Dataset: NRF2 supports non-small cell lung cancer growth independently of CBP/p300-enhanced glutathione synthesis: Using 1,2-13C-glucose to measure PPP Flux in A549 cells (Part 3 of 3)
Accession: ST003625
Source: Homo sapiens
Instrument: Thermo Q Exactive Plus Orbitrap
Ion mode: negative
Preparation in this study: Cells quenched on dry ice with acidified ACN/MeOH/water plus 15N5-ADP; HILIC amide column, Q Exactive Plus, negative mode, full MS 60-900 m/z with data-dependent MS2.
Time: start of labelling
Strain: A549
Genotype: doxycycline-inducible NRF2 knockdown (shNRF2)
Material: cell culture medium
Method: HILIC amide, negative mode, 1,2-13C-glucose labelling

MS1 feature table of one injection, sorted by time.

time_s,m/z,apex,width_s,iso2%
126,319.008,8.6e4,2,-
126,257.239,8.5e4,6,-
126,348.899,3.6e5,9,-
126,76.953,2.6e5,6,-
126,295.085,9.2e4,5,-
127,128.891,6.9e5,8,-
127,96.921,5.1e5,8,-
127,249.100,5.1e5,5,-
127,367.873,3.2e5,8,-
127,560.876,2.2e5,11,-
127,78.950,2.0e5,8,-
127,192.958,2.9e5,9,-
127,310.902,8.4e4,3,-
127,272.883,8.7e5,3,-
127,287.912,2.2e5,3,-
127,118.898,2.1e5,5,-
127,273.883,1.8e5,2,-
127,274.880,1.1e5,2,-
127,288.909,6.7e5,5,-
127,232.924,6.2e5,5,-
127,148.863,5.4e5,7,-
127,70.945,2.2e5,7,-
127,235.953,1.8e5,5,-
127,364.889,1.5e5,5,-
127,174.953,8.8e4,5,-
128,286.912,1.4e6,5,-
128,209.934,9.3e5,5,40
128,115.920,1.9e5,1,-
128,268.901,1.9e5,5,-
128,182.836,1.2e5,7,-
128,386.944,1.0e5,5,-
128,270.898,1.0e5,5,-
128,134.883,1.0e5,6,-
128,248.948,1.0e5,3,-
128,100.932,6.3e5,5,-
128,250.981,4.4e5,8,-
128,124.990,2.8e5,7,-
128,254.938,2.1e5,9,-
128,144.922,1.7e5,5,-
128,135.898,1.1e5,3,-
128,369.870,1.1e5,7,-
128,176.843,1.2e6,8,-
128,172.957,4.8e5,5,-
128,110.898,4.6e5,7,-
128,212.928,2.6e5,5,-
128,127.896,1.1e5,4,-
128,178.843,8.5e5,8,-
128,346.872,8.5e5,7,-
128,178.839,5.0e5,8,-
128,248.846,4.8e5,4,-
128,135.944,4.5e5,7,-
128,252.978,2.2e5,7,-
128,336.899,2.1e5,5,-
128,168.913,2.0e5,8,-
128,154.946,1.4e5,5,-
128,197.957,1.3e5,10,-
128,118.968,1.2e5,9,-
128,350.867,1.1e5,9,-
129,180.839,7.3e5,8,-
129,108.901,6.5e5,8,-
129,134.843,4.4e5,3,-
129,259.936,1.4e5,6,-
129,131.889,8.9e4,8,-
129,116.971,3.4e5,2,-
129,331.919,2.8e5,4,-
129,314.905,2.4e5,4,-
129,311.912,1.5e5,4,-
129,154.868,1.4e5,9,-
129,300.968,1.3e5,5,-
129,236.916,1.1e5,4,-
129,234.921,9.3e4,5,-
129,130.956,1.0e6,7,-
129,332.916,3.7e5,4,-
129,162.838,1.5e5,5,-
129,157.862,1.3e5,9,-
129,172.842,1.1e5,6,-
129,125.899,1.7e5,4,-
129,257.925,1.3e5,4,-
130,134.864,4.9e5,8,-
130,329.923,2.3e5,4,-
130,118.899,2.0e5,5,-
130,250.945,1.9e5,3,-
130,72.942,1.6e5,4,-
130,155.865,7.2e5,9,-
130,312.909,6.1e5,4,-
130,159.938,5.2e5,9,-
130,132.953,4.0e5,10,-
130,258.921,3.5e5,4,-
130,136.862,2.3e5,8,-
130,156.944,1.9e5,4,-
130,276.931,1.9e5,4,-
130,234.931,1.0e5,7,-
130,112.895,1.0e5,2,-
130,259.920,9.9e4,3,-
130,144.869,1.6e6,7,-
130,146.866,1.6e6,7,-
130,153.868,1.1e6,9,-
130,330.919,8.7e5,4,-
130,348.869,7.1e5,7,-
130,252.941,4.7e5,9,-
130,99.924,2.6e5,14,-
130,137.939,1.8e5,6,-
130,236.929,1.4e5,4,-
130,174.839,1.2e5,6,-
131,249.100,4.7e5,4,-
131,134.944,4.7e5,4,-
131,257.939,4.0e5,6,-
131,170.910,1.8e5,8,-
131,280.938,1.4e5,4,-
131,248.952,1.3e5,12,-
131,129.892,1.2e5,9,-
131,150.859,8.3e4,7,-
131,125.899,1.4e5,3,-
131,233.924,1.3e5,4,-
131,101.933,1.0e5,5,-
131,245.043,9.0e4,11,-
131,194.955,8.9e4,9,-
131,471.943,3.5e5,8,-
131,116.971,3.2e5,3,-
131,249.002,9.7e4,4,-
131,171.888,9.1e4,11,-
132,73.028,6.4e5,57,-
132,162.842,1.7e5,9,-
132,136.942,1.5e5,5,-
132,156.865,9.9e4,10,-
132,160.935,1.2e6,2,-
132,103.972,4.1e5,2,-
132,76.953,2.4e5,2,-
132,204.825,1.7e5,3,-
132,202.828,1.4e5,2,-
132,161.935,1.3e5,2,-
132,105.969,1.3e5,3,-
132,264.781,8.5e4,2,-
132,238.913,5.7e5,3,-
132,134.843,5.6e5,2,-
132,134.889,4.9e5,4,-
132,198.954,4.4e5,9,-
132,164.839,2.0e5,3,-
132,136.839,1.9e5,2,-
132,373.102,1.6e5,3,-
132,137.985,1.4e5,3,-
132,262.784,1.1e5,3,-
132,346.118,1.1e5,2,-
132,134.884,1.1e5,2,-
132,302.065,1.0e5,4,-
132,119.034,1.6e6,8,-
132,155.910,1.1e6,2,-
132,173.003,1.0e6,12,-
132,157.907,7.8e5,2,-
132,130.991,7.1e5,7,-
132,134.898,6.7e5,5,-
132,310.036,6.2e5,2,-
132,134.900,3.8e5,2,-
132,220.970,3.2e5,9,-
132,159.904,1.9e5,2,-
132,237.916,1.9e5,3,-
132,134.902,1.7e5,1,-
132,278.975,1.7e5,2,-
132,243.027,1.4e5,3,-
132,125.899,1.3e5,4,-
132,173.967,1.1e5,2,-
132,176.894,9.8e4,4,-
132,277.096,9.5e4,3,-
132,168.066,9.5e4,3,-
132,241.051,9.4e4,2,-
132,284.775,9.3e4,2,-
132,268.801,8.7e4,2,-
132,242.103,8.7e4,2,-
133,209.949,1.0e6,2,13
133,192.911,6.1e5,2,-
133,119.946,4.6e5,15,-
133,196.903,4.5e5,2,-
133,190.036,3.9e5,2,-
133,301.052,3.7e5,4,-
133,316.890,3.0e5,3,-
133,134.946,2.8e5,2,-
133,271.041,2.4e5,3,-
133,181.061,2.4e5,2,-
133,192.033,2.3e5,5,-
133,217.020,2.2e5,5,-
133,273.057,1.8e5,3,-
133,152.886,1.8e5,10,-
133,277.033,1.6e5,4,-
133,121.943,1.6e5,10,-
133,340.927,1.3e5,2,-
133,303.049,1.2e5,2,-
133,259.050,1.2e5,1,-
133,273.038,1.2e5,4,-
133,245.034,1.1e5,2,-
133,329.153,1.1e5,2,-
133,186.076,1.1e5,2,-
133,129.990,1.1e5,2,-
133,170.023,1.0e5,2,-
133,186.924,9.8e4,1,-
133,268.094,9.8e4,5,-
133,136.944,9.8e4,2,-
133,306.995,9.2e4,3,-
133,110.024,8.8e4,3,-
133,170.832,2.5e5,5,-
133,217.011,2.3e5,18,-
133,187.046,2.0e5,2,-
133,401.078,1.1e5,2,-
133,144.040,1.1e5,3,-
133,122.975,1.1e5,47,-
133,247.041,1.0e5,4,-
133,187.060,9.8e4,8,-
133,159.844,9.3e4,3,-
133,362.980,8.8e4,4,-
133,116.933,2.3e5,2,-
133,213.879,2.2e5,3,-
133,129.018,1.4e5,5,-
133,215.876,1.4e5,2,-
133,191.049,3.2e5,3,-
133,257.819,1.9e5,2,-
133,237.952,1.7e5,4,-
133,255.822,1.7e5,2,-
134,248.846,4.7e5,5,-
134,127.000,8.2e5,5,-
134,146.965,7.4e5,2,-
134,169.877,3.5e5,102,-
134,216.853,3.2e5,3,-
134,293.176,1.5e5,7,-
134,172.829,1.1e5,7,-
134,190.970,9.1e4,12,-
134,236.953,1.2e6,11,-
134,167.877,4.0e5,102,-
134,116.923,1.0e5,2,-
135,117.928,1.6e6,3,-
135,161.913,3.4e5,9,-
135,249.100,4.6e5,3,-
135,116.968,1.2e5,3,-
135,351.221,9.8e4,6,-
135,294.982,9.4e4,8,-
135,116.933,2.3e5,2,-
135,125.899,1.2e5,4,-
136,200.999,8.8e4,17,-
136,99.924,1.7e5,2,-
136,248.846,4.7e5,3,-
137,201.905,9.1e4,3,-
137,119.016,1.2e6,9,-
137,243.160,1.2e5,5,-
137,82.040,1.0e5,15,-
137,339.904,2.4e5,20,-
137,109.040,1.7e5,12,-
137,137.009,1.1e5,16,-
137,390.847,1.1e5,10,-
137,204.077,8.6e4,3,-
137,381.882,3.0e5,25,-
137,346.260,8.4e4,17,-
138,383.881,2.6e5,29,-
138,125.899,1.1e5,4,-
138,249.100,4.5e5,3,-
138,99.924,2.1e5,2,-
138,213.982,1.5e5,27,-
138,142.974,1.4e5,17,-
138,306.058,1.3e5,6,-
138,223.020,1.0e5,18,-
139,392.846,1.2e5,10,-
139,251.059,9.3e4,17,-
139,136.025,8.6e4,28,-
139,134.896,1.7e5,4,-
139,126.904,1.6e5,30,-
139,94.979,4.9e5,12,-
139,106.040,4.3e5,2,-
139,135.030,1.9e5,6,-
140,349.252,8.5e4,19,-
140,127.000,9.1e5,2,-
140,279.039,1.3e5,6,-
141,95.980,9.7e4,3,-
141,249.096,2.6e5,1,-
141,248.846,4.3e5,5,-
141,116.971,1.3e5,4,-
142,112.050,4.2e5,5,-
142,116.933,2.6e5,3,-
142,115.920,1.7e5,15,-
142,92.024,1.2e5,7,-
142,116.930,2.4e5,2,-
142,327.058,1.3e5,25,-
142,125.899,9.1e4,8,-
142,249.101,4.0e5,2,-
142,116.970,1.2e5,8,-
143,116.933,2.1e5,1,-
143,62.003,1.2e5,2,-
143,112.954,1.8e5,10,-
143,354.086,1.0e5,19,-
143,248.994,1.2e5,6,-
144,248.847,3.8e5,2,-
144,249.096,2.5e5,2,-
144,116.933,2.6e5,1,-
145,127.000,9.6e5,5,-
145,330.032,3.6e5,61,-
145,99.924,2.0e5,3,-
145,116.923,1.0e5,7,-
145,116.933,2.1e5,1,-
145,222.090,1.2e5,3,-
145,153.030,1.1e5,18,-
145,249.100,4.0e5,5,-
145,248.952,1.2e5,4,-
145,253.075,1.1e5,14,-
146,119.016,1.0e6,2,-
146,115.039,5.0e5,54,-
146,216.981,3.3e5,3,-
146,100.932,3.1e5,14,-
146,286.039,1.5e5,3,-
146,190.883,1.2e5,66,-
146,116.971,1.1e5,3,-
146,116.923,1.1e5,7,-
146,99.924,1.7e5,1,-
147,66.017,1.4e5,30,-
147,60.019,2.1e5,2,-
148,127.000,7.7e5,2,-
148,425.124,1.5e5,51,-
148,248.846,3.5e5,5,-
150,249.100,3.3e5,3,-
150,99.924,2.0e5,5,-
150,125.899,1.1e5,8,-
150,248.994,1.0e5,2,-
150,173.045,1.1e5,5,-
151,248.847,3.4e5,5,-
151,96.969,9.8e4,3,-
151,171.873,1.6e5,22,-
151,85.003,1.0e5,48,-
152,101.023,1.2e6,8,-
152,169.123,9.7e4,14,-
152,187.061,2.4e5,4,-
152,60.019,2.0e5,1,-
152,248.952,1.0e5,4,-
153,116.968,1.3e5,5,-
153,116.923,1.1e5,8,-
153,125.899,1.5e5,5,-
153,99.924,1.6e5,2,-
154,328.071,1.1e5,19,-
154,116.923,1.1e5,1,-
154,116.888,1.1e5,2,-
154,249.100,3.3e5,5,-
155,116.933,2.4e5,4,-
155,119.016,1.1e6,1,-
155,157.036,8.6e5,3,-
155,137.986,1.2e5,12,-
155,116.923,1.1e5,4,-
156,248.846,3.2e5,3,-
156,61.971,1.4e5,2,-
156,125.899,1.1e5,6,-
156,82.029,2.2e5,28,-
156,242.043,1.6e5,4,-
156,173.081,1.0e5,6,-
157,215.023,2.6e5,4,-
157,357.062,1.9e5,3,-
157,178.026,8.6e4,2,-
157,116.968,1.2e5,3,-
157,114.933,8.4e5,2,-
157,249.100,2.9e5,3,-
157,181.071,1.4e5,4,-
157,62.003,1.4e5,3,-
157,121.049,8.3e4,4,-
158,114.933,8.6e5,4,-
158,127.947,9.1e4,7,-
159,100.932,3.5e5,18,-
159,116.923,1.1e5,6,-
159,300.182,2.5e5,2,-
159,116.933,2.7e5,4,-
159,95.979,8.3e4,3,-
160,136.060,4.7e5,3,-
160,116.933,2.5e5,4,-
161,187.060,1.3e5,4,-
161,134.046,5.9e5,3,-
161,298.070,1.3e5,6,-
162,119.016,1.1e6,2,-
162,249.100,2.5e5,3,-
162,215.067,3.2e5,8,-
162,116.968,1.3e5,3,-
162,214.021,1.2e5,3,-
162,192.883,1.2e5,37,-
162,369.097,9.6e4,7,-
162,119.016,1.2e6,3,-
162,116.923,1.2e5,6,-
162,250.951,8.6e4,2,-
163,151.025,8.9e5,4,-
163,325.089,2.3e5,5,-
163,248.846,2.7e5,3,-
163,125.899,1.1e5,5,-
163,103.039,2.3e5,3,-
164,134.046,6.3e5,4,-
165,127.000,1.1e6,3,-
165,249.100,2.6e5,5,-
165,288.909,2.1e5,42,-
165,125.899,9.3e4,2,-
165,189.040,2.3e5,3,-
166,172.097,1.9e5,2,-
167,99.925,2.3e5,7,-
167,116.968,1.4e5,5,-
167,91.029,5.6e5,17,-
167,286.912,4.7e5,52,-
167,125.899,1.1e5,4,-
168,248.846,2.5e5,5,-
168,165.022,1.4e5,22,-
168,100.932,8.3e5,2,-
168,114.933,7.4e5,1,-
168,225.113,3.6e5,3,-
168,116.886,1.4e5,3,-
